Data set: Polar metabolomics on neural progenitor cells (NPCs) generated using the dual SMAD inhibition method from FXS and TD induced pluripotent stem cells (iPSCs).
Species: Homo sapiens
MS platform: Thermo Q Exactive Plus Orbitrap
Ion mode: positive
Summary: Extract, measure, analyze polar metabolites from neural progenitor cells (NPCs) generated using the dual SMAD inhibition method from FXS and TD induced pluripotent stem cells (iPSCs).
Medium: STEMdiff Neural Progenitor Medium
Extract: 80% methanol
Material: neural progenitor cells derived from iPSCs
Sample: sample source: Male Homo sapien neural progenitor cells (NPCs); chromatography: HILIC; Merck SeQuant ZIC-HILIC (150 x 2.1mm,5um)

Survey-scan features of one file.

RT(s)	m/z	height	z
228	105.111	6.0e4	-
228	286.237	5.8e4	-
228	233.079	5.3e4	-
228	277.104	5.2e4	-
228	165.102	5.2e4	-
228	108.081	5.1e4	-
228	172.146	4.1e4	-
229	89.060	5.7e4	-
231	232.142	6.8e4	-
231	142.098	5.6e4	-
231	123.081	5.5e4	-
231	187.144	5.2e4	-
232	312.130	8.5e4	-
232	245.149	6.0e4	-
232	162.076	4.8e4	-
234	219.080	2.0e5	-
234	200.143	1.6e5	-
234	151.061	1.1e5	-
234	522.597	9.4e4	-
234	157.079	9.2e4	-
234	377.229	6.0e4	-
234	448.290	5.9e4	-
234	233.150	5.8e4	-
234	322.910	5.0e4	-
234	113.060	4.9e4	-
234	212.084	4.9e4	-
234	176.143	4.7e4	-
235	155.154	2.1e5	-
235	197.165	1.4e5	-
235	218.211	1.3e5	-
235	254.102	1.1e5	-
235	160.043	1.0e5	-
235	94.066	8.8e4	-
235	185.111	7.6e4	-
235	209.103	5.9e4	-
235	120.056	5.4e4	-
235	408.272	5.1e4	-
235	150.091	4.7e4	-
236	126.092	6.3e4	-
236	344.228	6.1e4	-
236	111.067	5.5e4	-
236	158.118	5.1e4	-
236	664.457	4.2e4	-
238	85.029	6.9e4	-
238	243.185	6.2e4	-
238	209.154	5.6e4	-
238	73.085	5.5e4	-
238	419.315	4.0e4	-
239	87.100	3.1e5	-
239	71.074	1.3e5	-
239	261.121	1.2e5	-
239	156.102	1.2e5	-
239	153.102	8.1e4	-
239	232.170	5.7e4	-
239	97.992	5.4e4	-
239	270.103	5.3e4	-
239	133.097	5.0e4	-
239	226.123	4.2e4	-
241	150.112	2.8e5	-
241	225.196	5.9e4	-
241	400.887	4.4e4	-
242	269.161	9.2e4	-
242	172.043	8.1e4	-
244	189.123	1.2e5	-
244	274.140	6.9e4	-
244	269.211	6.3e4	-
244	141.051	6.1e4	-
245	814.631	4.2e4	-
246	105.070	5.4e4	-
248	181.108	7.3e4	-
248	96.081	7.3e4	-
248	165.091	6.5e4	-
248	208.133	6.3e4	-
248	165.113	6.2e4	-
248	680.480	5.1e4	-
248	205.108	4.7e4	-
249	266.079	5.8e5	-
249	262.069	1.9e5	-
249	489.212	1.8e5	-
249	282.053	1.4e5	-
249	128.107	1.4e5	-
249	306.072	1.3e5	-
249	326.182	1.1e5	-
249	203.103	9.8e4	-
249	155.107	7.5e4	-
249	164.038	6.5e4	-
249	327.078	5.9e4	-
249	277.180	4.2e4	-
251	288.253	1.9e5	-
251	219.134	1.5e5	-
251	309.184	1.1e5	-
251	148.043	1.0e5	-
251	343.189	8.0e4	-
251	94.046	6.7e4	-
251	399.236	6.6e4	-
251	284.170	4.9e4	-
252	222.107	5.3e5	-
252	433.203	5.3e5	-
252	222.130	2.5e5	-
252	222.098	1.6e5	-
252	709.390	1.6e5	-
252	222.221	9.2e4	-
253	222.127	6.6e5	-
253	683.306	2.6e5	2
253	455.185	2.5e5	-
253	676.294	2.3e5	-
253	222.133	1.9e5	-
253	222.094	1.7e5	-
253	708.296	1.7e5	-
253	222.142	9.8e4	-
253	76.257	9.1e4	-
253	923.396	7.7e4	-
253	150.077	5.4e4	-
255	285.124	4.0e5	-
255	295.205	2.5e5	-
255	481.180	2.1e5	1
255	487.188	2.0e5	-
255	902.467	1.6e5	1
255	150.066	1.1e5	-
255	98.080	1.1e5	-
255	368.425	1.0e5	-
255	189.113	8.8e4	-
255	295.168	7.9e4	-
255	206.067	7.9e4	-
255	101.116	6.9e4	-
255	100.824	6.5e4	-
255	107.071	6.4e4	-
255	253.158	5.9e4	-
256	134.027	5.3e5	-
256	280.169	1.9e5	-
256	138.103	1.6e5	-
256	479.217	1.2e5	-
256	172.169	1.1e5	-
256	259.190	1.1e5	-
256	162.076	1.0e5	-
256	220.517	8.7e4	-
256	223.731	8.4e4	-
256	213.123	6.6e4	-
256	307.106	6.3e4	-
256	142.033	5.8e4	-
256	199.185	5.6e4	-
258	112.051	5.9e5	-
258	466.209	4.2e5	-
258	159.149	3.4e5	-
258	467.201	1.8e5	-
258	201.196	1.7e5	-
258	83.086	1.5e5	-
258	434.207	1.1e5	-
259	83.061	6.2e5	-
259	258.108	2.6e5	-
259	392.221	1.6e5	-
259	315.272	1.4e5	-
259	150.103	1.3e5	-
259	321.220	9.6e4	-
259	286.127	8.7e4	-
259	136.076	8.2e4	-
259	677.296	7.9e4	-
259	380.221	7.1e4	-
259	164.115	7.1e4	-
261	101.071	6.3e5	-
261	125.082	5.2e5	-
261	136.087	4.3e5	-
261	250.086	3.9e5	-
261	179.093	3.8e5	-
261	100.051	3.5e5	-
261	151.098	3.5e5	-
261	154.097	3.3e5	-
261	123.067	3.0e5	-
261	163.098	2.9e5	-
261	120.102	2.6e5	-
261	166.097	2.6e5	-
261	175.098	2.5e5	-
261	251.070	2.3e5	-
261	99.067	2.3e5	-
261	164.082	2.2e5	-
261	108.056	2.1e5	-
261	164.093	2.1e5	-
261	117.066	1.9e5	-
261	102.067	1.8e5	-
261	128.082	1.7e5	-
261	312.167	1.7e5	-
261	87.056	1.7e5	-
261	193.108	1.6e5	-
261	170.092	1.5e5	-
261	141.077	1.5e5	-
261	142.061	1.5e5	-
261	191.093	1.5e5	-
261	181.108	1.4e5	-
261	75.056	1.4e5	-
261	176.093	1.3e5	-
261	178.108	1.2e5	-
261	131.082	1.1e5	-
261	144.077	1.1e5	-
261	157.097	1.1e5	-
261	116.107	1.1e5	-
261	232.076	1.1e5	-
261	129.055	1.0e5	-
261	80.050	9.7e4	-
261	149.071	9.6e4	-
261	238.107	9.1e4	-
261	82.066	9.0e4	-
261	154.086	8.9e4	-
261	313.176	8.7e4	-
261	168.113	8.4e4	-
261	200.237	7.9e4	-
261	103.087	7.6e4	-
261	239.128	7.6e4	-
261	174.149	6.9e4	-
261	377.229	6.7e4	-
261	197.128	6.5e4	-
262	134.118	3.9e5	-
262	246.093	2.8e5	-
262	220.102	2.7e5	-
262	357.170	1.2e5	-
262	137.071	1.2e5	-
262	174.076	1.1e5	-
262	220.013	9.7e4	-
262	213.094	7.3e4	-
262	169.097	7.3e4	-
262	225.196	6.0e4	-
263	463.208	5.8e5	1
263	441.226	2.4e5	-
263	323.095	2.2e5	-
263	220.083	1.8e5	-
263	145.134	1.5e5	-
263	185.100	1.3e5	-
263	247.117	1.3e5	-
263	284.295	1.2e5	-
263	259.077	9.6e4	-
263	280.162	8.1e4	-
263	93.041	8.1e4	-
263	115.050	6.4e4	-
263	122.060	6.0e4	-
265	192.138	2.7e5	-
265	220.150	2.5e5	-
265	220.136	1.3e5	-
265	123.092	1.2e5	-
265	83.086	1.1e5	-
265	260.160	8.8e4	-
265	488.189	6.3e4	-
265	211.133	5.7e4	-
266	221.115	4.5e5	-
266	245.118	2.7e5	-
266	176.038	2.5e5	-
266	160.097	1.2e5	-
266	238.180	9.2e4	-
266	127.070	8.9e4	-
266	113.060	5.4e4	-
268	258.074	6.6e5	-
268	203.111	2.9e5	-
268	264.082	2.7e5	-
268	98.024	2.0e5	-
268	461.211	1.8e5	-
268	170.096	1.7e5	-
268	496.183	1.6e5	-
268	218.540	1.2e5	-
268	174.112	1.2e5	-
268	141.102	9.9e4	-
268	265.176	9.7e4	-
268	447.214	9.0e4	-
268	368.153	6.0e4	-
268	243.097	6.0e4	-
268	223.020	5.6e4	-
268	664.456	5.4e4	-
269	245.095	6.2e5	1
269	143.154	2.2e5	-
269	182.056	1.6e5	-
269	267.077	1.3e5	-
269	152.057	1.2e5	-
269	227.085	1.1e5	-
269	156.138	1.0e5	-
269	365.207	8.6e4	-
270	220.127	4.9e5	-
270	220.132	3.8e5	-
270	369.149	2.4e5	-
270	163.133	1.8e5	-
270	204.123	1.6e5	-
270	159.100	1.4e5	-
270	220.139	1.3e5	-
270	220.222	1.0e5	-
270	137.050	8.6e4	-
270	94.046	8.2e4	-
270	173.165	7.8e4	-
270	283.114	6.9e4	-
270	137.059	6.3e4	-
270	234.149	5.0e4	-
272	253.093	4.2e5	-
272	178.053	2.1e5	-
272	346.073	2.0e5	-
272	159.028	1.9e5	-
272	289.162	1.2e5	-
272	172.097	1.0e5	-
272	221.712	8.9e4	-
272	278.211	8.7e4	-
272	325.094	8.1e4	-
272	494.186	7.5e4	-
272	251.089	6.8e4	-
272	220.145	6.7e4	-
272	305.157	6.0e4	-
273	291.049	6.6e5	-
273	341.193	2.6e5	-
273	138.043	2.4e5	-
273	335.175	1.2e5	-
273	527.161	7.5e4	-
273	153.102	6.2e4	-
273	215.103	5.9e4	-
273	167.118	5.6e4	-
275	166.072	4.7e5	-
275	366.152	1.9e5	-
275	316.101	1.2e5	-
275	129.066	9.3e4	-
275	132.121	9.0e4	-
276	140.071	6.3e4	-
276	184.108	4.7e4	-
278	115.087	2.4e5	-
278	176.029	1.2e5	-
278	298.151	8.1e4	-
278	205.086	6.6e4	-
278	115.063	6.4e4	-
279	276.126	8.5e4	-
279	293.047	7.6e4	-
279	177.077	7.3e4	-
279	136.048	6.1e4	-
279	173.082	5.9e4	-
279	211.133	5.5e4	-
280	215.154	3.1e5	-
280	146.081	3.0e5	-
280	237.090	2.7e5	-
280	345.087	1.2e5	-
280	174.076	1.1e5	-
280	258.170	1.0e5	-
280	157.079	8.5e4	-
280	326.146	7.6e4	-
280	112.076	7.4e4	-
280	113.091	6.8e4	-
280	99.075	6.3e4	-
280	107.071	5.5e4	-
282	192.087	2.5e5	-
282	200.092	8.7e4	-
282	399.236	4.8e4	-
283	215.139	2.0e5	-
283	182.081	7.9e4	-
283	190.050	7.2e4	-
283	225.196	7.0e4	-
283	89.060	6.7e4	-
283	223.173	5.4e4	-
283	93.041	4.5e4	-
285	298.114	2.9e5	-
285	306.264	1.7e5	-
285	236.050	8.5e4	-
285	292.052	7.4e4	-
285	269.211	6.4e4	-
285	216.123	6.1e4	-
285	272.160	5.5e4	-
286	172.116	2.9e5	-
286	100.076	2.9e5	-
286	128.071	2.4e5	-
286	328.139	1.1e5	-
286	85.040	1.1e5	-
286	261.121	1.0e5	-
286	332.129	1.0e5	-
286	204.087	6.6e4	-
286	155.093	6.4e4	-
286	394.161	6.3e4	-
286	76.076	6.1e4	-
286	127.050	5.8e4	-
286	814.687	5.6e4	-
286	210.197	5.0e4	-
288	107.049	5.7e5	-
288	86.061	4.8e5	-
288	190.086	3.5e5	-
288	207.113	2.8e5	-
288	148.076	2.0e5	-
288	226.024	1.5e5	-
288	188.176	1.5e5	-
288	156.065	1.3e5	-
288	178.097	9.3e4	-
288	155.118	8.4e4	-
288	121.065	8.2e4	-
288	105.074	7.8e4	-
288	138.055	7.4e4	-
288	209.069	6.7e4	-
288	167.131	5.8e4	-
288	277.128	5.0e4	-
288	168.065	5.0e4	-
289	131.049	6.3e5	1
289	144.081	6.2e5	1
289	169.133	3.8e5	-
289	91.055	3.3e5	-
289	109.076	3.0e5	-
289	194.085	2.7e5	-
289	117.102	2.6e5	-
289	387.195	2.5e5	-
289	387.271	2.4e5	-
289	148.087	1.9e5	-
289	146.118	1.8e5	-
289	397.111	1.8e5	-
289	214.099	1.2e5	-
289	544.457	1.1e5	-
289	185.128	9.2e4	-
